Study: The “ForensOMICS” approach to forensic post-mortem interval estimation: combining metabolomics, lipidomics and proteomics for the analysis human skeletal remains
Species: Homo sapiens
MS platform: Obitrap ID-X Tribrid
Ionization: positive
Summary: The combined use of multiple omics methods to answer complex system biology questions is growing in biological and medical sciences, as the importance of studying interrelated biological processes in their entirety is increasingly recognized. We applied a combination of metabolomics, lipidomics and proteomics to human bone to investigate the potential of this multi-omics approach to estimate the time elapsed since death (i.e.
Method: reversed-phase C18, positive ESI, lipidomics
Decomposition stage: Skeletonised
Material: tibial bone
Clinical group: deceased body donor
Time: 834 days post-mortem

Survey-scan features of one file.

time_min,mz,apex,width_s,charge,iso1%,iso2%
1.71,435.2218,2.8e5,6,-,-,-
1.71,402.2128,2.7e5,6,-,-,-
1.71,406.2443,2.7e5,5,-,-,-
1.71,570.3029,2.7e5,5,-,-,-
1.71,432.2622,2.6e5,4,-,-,-
1.71,391.1969,2.6e5,6,-,-,-
1.71,505.3152,2.4e5,6,-,-,-
1.71,413.2398,2.2e5,7,-,-,-
1.71,453.3442,2.1e5,4,-,-,-
1.71,420.2601,2.0e5,3,-,-,-
1.71,394.2453,2.0e5,4,-,-,-
1.71,817.5022,1.8e5,6,-,-,-
1.72,645.4010,8.7e5,3,2,88,-
1.72,805.9995,3.1e5,5,-,-,-
1.72,689.4271,3.1e5,4,-,-,-
1.73,1096.6621,7.7e5,2,1,54,-
1.73,1140.6887,4.9e5,3,1,106,-
1.73,383.2298,4.5e5,7,-,-,-
1.73,795.4802,3.1e5,8,2,87,-
1.73,396.2611,2.8e5,6,-,-,-
1.73,785.9864,2.1e5,4,-,-,-
1.73,490.2655,2.1e5,3,-,-,-
1.73,771.0527,1.9e5,5,-,-,-
1.74,807.4971,7.3e5,7,1,46,-
1.74,803.9926,7.0e5,4,-,-,-
1.74,802.4868,5.8e5,7,-,-,-
1.74,602.3778,4.8e5,3,-,-,-
1.74,821.0178,3.7e5,6,-,-,-
1.74,783.4623,3.4e5,5,-,-,-
1.74,500.3801,2.9e5,21,-,-,-
1.74,793.4838,2.5e5,10,-,-,-
1.74,397.2454,2.5e5,7,-,-,-
1.74,438.2718,2.4e5,5,-,-,-
1.74,548.3189,2.4e5,3,-,-,-
1.74,878.4011,2.0e5,3,-,-,-
1.75,470.2992,3.2e5,8,-,-,-
1.75,448.2553,2.3e5,5,-,-,-
1.76,921.5606,7.3e5,7,-,-,-
1.76,719.9471,5.0e5,7,-,-,-
1.76,798.4809,3.0e5,5,-,-,-
1.76,835.5277,2.7e5,7,-,-,-
1.76,367.2350,2.6e5,7,-,-,-
1.76,832.0243,2.4e5,4,-,-,-
1.76,563.7372,1.8e5,3,-,-,-
1.77,818.0082,9.2e5,7,2,89,-
1.77,809.4953,6.1e5,7,1,58,-
1.77,802.9891,5.2e5,7,2,60,-
1.77,741.4591,4.3e5,6,-,-,-
1.77,764.9717,2.5e5,3,-,-,-
1.77,539.0504,2.5e5,4,-,-,-
1.77,395.2296,2.4e5,6,-,-,-
1.77,844.0847,2.2e5,4,-,-,-
1.77,792.3652,2.1e5,5,-,-,-
1.78,447.2835,9.6e5,7,2,48,-
1.78,821.5133,7.3e5,7,1,51,-
1.78,772.4803,2.3e5,6,-,-,-
1.79,797.4786,8.1e5,7,-,-,-
1.79,834.0310,5.3e5,7,2,73,-
1.79,819.0137,4.8e5,5,-,-,-
1.79,524.3758,3.9e5,5,-,-,-
1.79,825.0156,3.6e5,7,2,152,-
1.79,568.7348,2.5e5,4,-,-,-
1.79,706.3281,2.2e5,3,-,-,-
1.79,460.7835,2.1e5,6,-,-,-
1.79,565.3142,1.9e5,6,-,-,-
1.80,719.4454,6.6e5,6,1,38,-
1.80,360.1505,5.1e5,6,-,-,-
1.80,626.4237,2.9e5,7,-,-,-
1.81,809.9974,5.8e5,6,-,-,-
1.81,642.4456,2.0e5,11,-,-,-
1.82,697.4327,9.5e5,7,2,103,-
1.82,613.3781,6.4e5,6,1,36,-
1.82,1156.6994,6.2e5,6,-,-,-
1.82,741.9602,4.7e5,6,-,-,-
1.82,922.5631,3.7e5,7,-,-,-
1.82,619.4403,3.7e5,3,-,-,-
1.82,1158.7054,2.9e5,3,-,-,-
1.82,771.4767,2.8e5,8,2,141,-
1.82,607.7650,2.7e5,7,-,-,-
1.82,763.4713,2.5e5,7,-,-,-
1.82,733.5514,2.4e5,5,-,-,-
1.82,612.4295,2.3e5,7,3,98,-
1.82,666.1317,2.2e5,6,-,-,-
1.82,570.2697,2.1e5,5,-,-,-
1.82,1112.6727,9.0e5,6,1,60,-
1.82,524.7089,2.9e5,7,-,-,-
1.82,593.3462,2.8e5,3,-,-,-
1.82,369.2499,2.0e5,9,-,-,-
1.83,749.4639,3.3e5,9,2,92,-
1.83,384.2969,2.4e5,11,-,-,-
1.84,1157.7030,3.9e5,9,-,-,-
1.85,566.3572,8.8e5,8,-,-,-
1.85,368.2456,4.9e5,7,-,-,-
1.85,544.8458,3.1e5,4,-,-,-
1.88,455.2888,2.0e5,6,-,-,-
1.89,524.3226,7.6e5,6,1,35,-
1.89,705.4380,6.9e5,9,2,111,-
1.89,522.3311,6.1e5,7,-,-,-
1.89,497.2744,4.3e5,3,-,-,-
1.89,760.5783,1.9e5,11,-,-,-
1.89,438.1499,1.8e5,5,-,-,-
1.90,532.2926,9.3e5,6,1,30,-
1.90,577.3505,6.5e5,6,-,-,-
1.90,727.4512,5.4e5,12,2,106,-
1.90,533.7185,4.9e5,4,-,-,-
1.90,520.3504,4.9e5,5,-,-,-
1.90,1052.7673,4.8e5,4,-,-,-
1.90,480.2966,4.7e5,5,-,-,-
1.90,439.3329,4.4e5,8,1,23,-
1.90,1096.7933,4.2e5,6,-,-,-
1.90,682.9999,4.0e5,3,-,-,-
1.90,717.5224,3.8e5,4,-,-,-
1.90,922.6681,3.7e5,5,-,-,-
1.90,593.0894,3.5e5,3,-,-,-
1.90,627.4374,3.4e5,3,-,-,-
1.90,924.6425,3.2e5,5,-,-,-
1.90,865.5963,3.2e5,3,-,-,-
1.90,861.6706,3.1e5,8,-,-,-
1.90,616.4910,2.8e5,3,-,-,-
1.90,651.4570,2.7e5,12,3,89,-
1.90,869.4448,2.7e5,4,-,-,-
1.90,698.5071,2.7e5,4,-,-,-
1.90,459.3569,2.6e5,5,-,-,-
1.90,713.0107,2.6e5,5,-,-,-
1.90,804.5651,2.4e5,11,-,-,-
1.90,356.3532,2.3e5,7,-,-,-
1.90,804.6052,2.1e5,20,-,-,-
1.90,684.4915,1.9e5,5,-,-,-
1.90,395.3561,1.9e5,3,-,-,-
1.90,761.5482,1.9e5,7,-,-,-
1.90,833.6397,1.9e5,8,-,-,-
1.90,910.1241,1.9e5,3,-,-,-
1.91,357.1480,2.8e5,6,-,-,-
1.91,436.2705,2.3e5,6,-,-,-
1.92,437.3747,7.0e5,6,-,-,-
1.92,622.4408,2.0e5,8,-,-,-
1.92,666.4681,1.8e5,7,-,-,-
1.93,489.3082,4.9e5,6,-,-,-
1.93,554.2741,1.8e5,6,-,-,-
1.94,788.4936,2.6e5,5,-,-,-
1.94,809.4451,2.1e5,5,-,-,-
1.96,1086.6633,3.7e5,7,-,-,-
1.96,621.2765,2.5e5,5,-,-,-
1.96,509.6996,2.4e5,29,-,-,-
1.96,596.8774,1.9e5,5,-,-,-
1.97,356.2803,5.4e5,6,-,-,-
1.97,382.2964,3.4e5,9,-,-,-
1.97,534.3658,2.5e5,6,-,-,-
1.97,533.3846,2.4e5,8,-,-,-
1.97,705.5180,2.3e5,6,-,-,-
1.98,408.3693,9.4e5,10,-,-,-
1.98,605.3591,7.9e5,9,1,45,-
1.98,364.3430,6.2e5,8,1,19,-
1.98,607.4304,5.8e5,4,-,-,-
1.98,395.3638,5.4e5,5,-,-,-
1.98,558.4179,4.2e5,15,-,-,-
1.98,546.3752,3.8e5,2,2,53,-
1.98,744.4676,2.8e5,6,-,-,-
1.98,524.8634,2.7e5,5,-,-,-
1.98,360.3116,2.4e5,11,-,-,-
1.98,859.1039,2.3e5,5,-,-,-
1.98,488.3266,2.3e5,6,-,-,-
1.98,407.3379,2.0e5,5,-,-,-
1.98,590.4004,1.9e5,4,2,60,-
1.99,371.1638,3.9e5,6,-,-,-
1.99,642.4785,1.8e5,14,-,-,-
2.00,1085.6602,8.4e5,7,-,-,-
2.00,380.3381,5.7e5,27,1,23,-
2.00,358.2960,4.4e5,12,-,-,-
2.00,478.3223,4.4e5,5,1,43,-
2.00,502.3487,3.7e5,5,2,64,-
2.00,700.4420,3.2e5,4,1,52,-
2.00,409.3729,3.0e5,8,-,-,-
2.00,524.3605,2.8e5,5,-,-,-
2.00,453.3990,2.6e5,10,-,-,-
2.00,552.8507,2.3e5,4,-,-,-
2.00,636.4466,2.3e5,3,-,-,-
2.00,986.6613,2.3e5,4,-,-,-
2.00,955.5875,2.0e5,7,-,-,-
2.01,538.3392,6.0e5,6,-,-,-
2.01,656.4159,4.5e5,4,-,-,-
2.01,507.3198,3.8e5,5,2,57,-
2.01,494.2846,2.7e5,5,-,-,-
2.01,514.3935,2.5e5,13,-,-,-
2.01,616.9600,2.0e5,29,-,-,-
2.03,878.5226,2.7e5,6,-,-,-
2.03,534.3880,2.7e5,15,-,-,-
2.03,515.2633,2.2e5,4,-,-,-
2.03,536.4041,1.9e5,5,-,-,-
2.04,493.2816,6.9e5,5,-,-,-
2.04,539.3424,2.3e5,5,-,-,-
2.04,458.3228,2.2e5,6,-,-,-
2.05,480.3349,5.0e5,4,-,-,-
2.05,483.3767,5.0e5,17,-,-,-
2.05,466.3742,4.1e5,5,-,-,-
2.05,549.0626,3.7e5,5,-,-,-
2.05,612.3898,3.5e5,3,-,-,-
2.05,492.3647,3.2e5,12,-,-,-
2.05,665.7973,2.8e5,11,-,-,-
2.05,458.8246,2.5e5,4,-,-,-
